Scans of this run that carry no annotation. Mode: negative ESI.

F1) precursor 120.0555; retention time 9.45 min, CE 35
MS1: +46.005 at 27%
61.987 7
73.988 4
120.056 100

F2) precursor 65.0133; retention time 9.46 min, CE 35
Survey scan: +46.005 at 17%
54.959 1
65.013 100

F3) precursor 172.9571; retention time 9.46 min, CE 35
67.029 1
74.993 18
76.969 3
90.970 5
91.029 1
94.979 2
111.080 3
132.056 5
132.983 42
146.035 1
146.071 1
154.947 100
155.946 2
172.957 35

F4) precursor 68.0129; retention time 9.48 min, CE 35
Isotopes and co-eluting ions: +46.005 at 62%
50.002 41
65.997 2
68.013 100

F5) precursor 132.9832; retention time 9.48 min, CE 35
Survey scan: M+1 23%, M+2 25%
65.013 1
74.990 2
74.993 8
91.029 1
93.000 6
106.040 1
132.983 100

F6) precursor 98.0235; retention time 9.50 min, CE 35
77.968 4
81.952 4
98.024 100

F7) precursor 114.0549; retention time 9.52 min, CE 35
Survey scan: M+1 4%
66.034 2
72.008 1
74.993 1
86.024 1
114.055 100

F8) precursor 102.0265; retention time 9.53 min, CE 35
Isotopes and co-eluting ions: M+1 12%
57.033 18
58.037 24
73.028 100
85.028 7
102.027 53

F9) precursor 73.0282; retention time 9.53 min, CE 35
55.018 2
73.028 100

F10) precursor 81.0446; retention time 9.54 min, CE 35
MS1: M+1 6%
64.018 5
65.013 17
73.963 1
81.045 100

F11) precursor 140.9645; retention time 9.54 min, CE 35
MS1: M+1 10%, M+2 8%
63.961 5
74.993 100
75.993 1
93.034 2
115.024 2
140.965 2

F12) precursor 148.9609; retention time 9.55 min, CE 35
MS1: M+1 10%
74.993 61
148.961 100

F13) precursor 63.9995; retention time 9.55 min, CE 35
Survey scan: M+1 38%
63.961 4
63.991 100
64.000 28

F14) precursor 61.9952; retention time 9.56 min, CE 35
61.987 100
61.995 23

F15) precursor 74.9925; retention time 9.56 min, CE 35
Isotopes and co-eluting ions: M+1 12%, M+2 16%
59.966 1
74.993 100

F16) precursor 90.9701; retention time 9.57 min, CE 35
50.002 5
50.901 1
59.013 1
59.966 3
62.915 1
64.018 1
74.990 23
75.961 3
79.061 1
90.970 100

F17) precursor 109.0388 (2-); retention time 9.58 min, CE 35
50.002 2
57.033 7
58.029 2
64.018 2
67.029 40
68.013 3
71.013 2
82.029 9
85.028 3
99.008 32
101.023 100
102.027 3
103.039 2
109.040 24

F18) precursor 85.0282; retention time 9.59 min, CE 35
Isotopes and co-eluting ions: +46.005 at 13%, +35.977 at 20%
57.033 10
57.877 6
62.601 7
76.576 7
76.653 7
81.278 6
85.028 100

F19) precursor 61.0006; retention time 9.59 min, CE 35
60.992 100

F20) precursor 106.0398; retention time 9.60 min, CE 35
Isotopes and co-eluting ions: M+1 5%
51.073 1
59.995 4
64.018 12
65.013 16
70.988 1
74.106 1
81.070 1
106.040 100

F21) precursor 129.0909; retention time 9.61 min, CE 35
52.185 19
70.342 21
73.420 16
73.460 23
74.619 17
76.438 19
80.297 21
84.398 17
88.668 17
101.453 17
104.239 19
116.097 16
127.433 17
129.091 100

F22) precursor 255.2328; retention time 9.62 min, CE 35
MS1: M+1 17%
219.984 1
255.233 100

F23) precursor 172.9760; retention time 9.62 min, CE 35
65.013 2
74.993 30
76.969 2
90.970 7
94.979 2
111.081 2
132.056 4
132.983 58
133.984 2
146.035 2
146.072 1
154.947 100
155.946 1
172.976 53

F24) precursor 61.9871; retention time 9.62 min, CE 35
61.987 100
61.995 24

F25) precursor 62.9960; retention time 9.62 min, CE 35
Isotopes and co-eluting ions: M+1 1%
62.996 100

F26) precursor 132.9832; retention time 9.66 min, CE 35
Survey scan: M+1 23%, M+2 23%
65.013 1
74.993 8
91.029 1
93.000 4
106.040 1
132.983 100

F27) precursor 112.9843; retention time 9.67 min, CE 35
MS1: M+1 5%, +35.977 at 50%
62.046 1
65.072 1
68.995 100
78.881 2
112.985 4

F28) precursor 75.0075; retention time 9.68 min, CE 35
74.993 100

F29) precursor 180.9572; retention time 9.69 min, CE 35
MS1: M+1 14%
71.940 1
74.993 100
75.993 2
76.909 1
80.916 3
135.821 1
137.059 1
140.965 47
158.975 16
180.958 3

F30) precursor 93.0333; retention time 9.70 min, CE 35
62.050 1
65.013 2
65.039 2
73.010 4
74.990 2
76.986 1
83.054 1
93.033 100

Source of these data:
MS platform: Q Exactive
Sample: run type: standard; material: standard mix of compounds in water; method: HILIC negative mode DDA; chromatography: HILIC; SeQuant ZIC- pHILIC (150 x 2.1mm,5um); sample source: Standards
Data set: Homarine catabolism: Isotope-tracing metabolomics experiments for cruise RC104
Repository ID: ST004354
